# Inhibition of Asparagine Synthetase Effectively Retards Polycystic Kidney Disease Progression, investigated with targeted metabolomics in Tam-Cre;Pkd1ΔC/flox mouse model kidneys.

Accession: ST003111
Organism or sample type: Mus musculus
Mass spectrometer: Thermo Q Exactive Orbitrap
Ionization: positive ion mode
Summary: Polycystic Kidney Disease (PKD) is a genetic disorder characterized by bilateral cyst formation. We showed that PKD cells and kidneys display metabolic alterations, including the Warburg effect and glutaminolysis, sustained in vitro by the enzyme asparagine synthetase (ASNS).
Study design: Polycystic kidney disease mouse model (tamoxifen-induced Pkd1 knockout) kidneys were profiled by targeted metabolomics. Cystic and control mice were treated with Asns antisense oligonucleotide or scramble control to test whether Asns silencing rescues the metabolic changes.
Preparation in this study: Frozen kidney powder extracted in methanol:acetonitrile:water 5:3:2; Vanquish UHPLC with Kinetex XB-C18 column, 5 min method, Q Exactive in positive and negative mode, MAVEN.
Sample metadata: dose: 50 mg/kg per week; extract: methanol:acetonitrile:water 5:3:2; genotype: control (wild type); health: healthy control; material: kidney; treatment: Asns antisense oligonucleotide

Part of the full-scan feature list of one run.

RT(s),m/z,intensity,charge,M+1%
143,123.079,8.2e5,-,-
143,111.092,7.6e5,-,-
143,553.314,7.4e5,-,-
143,514.374,3.2e5,-,-
143,667.116,3.0e5,3,69
143,652.440,2.6e5,3,133
143,108.068,2.4e5,-,-
143,639.447,2.3e5,2,70
143,913.091,1.7e5,-,-
143,138.066,1.7e5,-,-
143,117.066,1.6e5,-,-
143,617.936,1.5e5,-,-
143,629.099,1.5e5,-,-
143,616.076,1.3e5,-,-
143,82.053,1.3e5,-,-
143,516.390,9.8e5,1,32
143,509.288,5.9e5,1,28
143,471.332,5.8e5,-,-
143,122.071,5.3e5,-,-
143,95.061,4.3e5,-,-
143,612.414,4.1e5,2,48
143,100.040,3.5e5,-,-
143,136.087,3.1e5,-,-
143,100.063,3.1e5,-,-
143,954.639,2.9e5,1,78
143,125.071,2.0e5,-,-
143,72.044,1.8e5,-,-
143,79.029,1.7e5,-,-
143,90.009,1.2e5,-,-
143,115.087,1.1e5,-,-
143,472.363,1.7e6,1,24
143,629.414,1.2e6,3,96
143,427.305,9.8e5,1,24
143,421.234,8.0e5,-,-
143,465.261,6.2e5,-,-
143,470.348,4.5e5,-,-
143,110.522,4.4e5,-,-
143,637.765,3.9e5,3,72
143,631.065,3.3e5,-,-
143,639.417,3.3e5,3,69
143,616.390,3.3e5,3,96
143,910.613,3.0e5,2,115
143,622.086,2.2e5,-,-
143,891.077,1.6e5,2,125
143,111.522,1.4e5,-,-
143,935.605,1.3e5,-,-
143,636.762,1.2e5,-,-
144,613.086,1.6e6,3,102
144,628.096,1.5e6,-,-
144,383.279,1.3e6,-,-
144,614.738,1.1e6,3,110
144,428.337,1.1e6,1,27
144,426.321,8.4e5,-,-
144,628.765,4.0e5,-,-
144,590.401,3.3e5,2,56
144,631.734,1.8e5,-,-
144,911.616,1.8e5,-,-
144,592.736,1.8e5,3,65
144,586.725,1.2e5,-,-
144,132.102,1.1e5,-,-
144,384.311,4.5e5,-,-
144,623.090,4.1e5,3,91
144,888.600,3.4e5,2,87
144,382.295,3.3e5,-,-
144,76.039,2.7e5,-,-
144,227.128,2.6e5,-,-
144,624.741,2.5e5,3,86
144,617.434,1.9e5,-,-
144,598.411,1.8e6,3,100
144,600.063,1.3e6,3,95
144,87.092,1.1e6,-,-
144,126.103,8.6e5,-,-
144,111.092,7.8e5,-,-
144,97.076,7.7e5,-,-
144,112.087,5.2e5,-,-
144,608.414,5.1e5,3,113
144,161.082,4.0e5,-,-
144,568.388,3.4e5,2,72
144,175.098,2.0e5,-,-
144,152.082,1.6e5,-,-
144,551.897,1.5e5,-,-
144,570.712,1.4e6,3,78
144,585.387,1.4e6,3,106
144,452.373,7.1e5,-,-
144,593.739,6.3e5,3,91
144,866.587,4.4e5,2,85
144,595.391,3.8e5,-,-
144,546.374,3.7e5,2,68
144,610.066,3.4e5,3,106
144,587.039,3.3e5,3,129
144,601.715,3.1e5,3,91
144,70.065,2.8e5,-,-
144,372.347,2.8e5,-,-
144,572.698,2.7e5,3,60
144,596.060,2.4e5,-,-
144,869.064,2.4e5,2,77
144,595.422,2.0e5,2,62
144,607.410,2.0e5,-,-
144,889.603,1.8e5,-,-
144,548.852,1.6e5,-,-
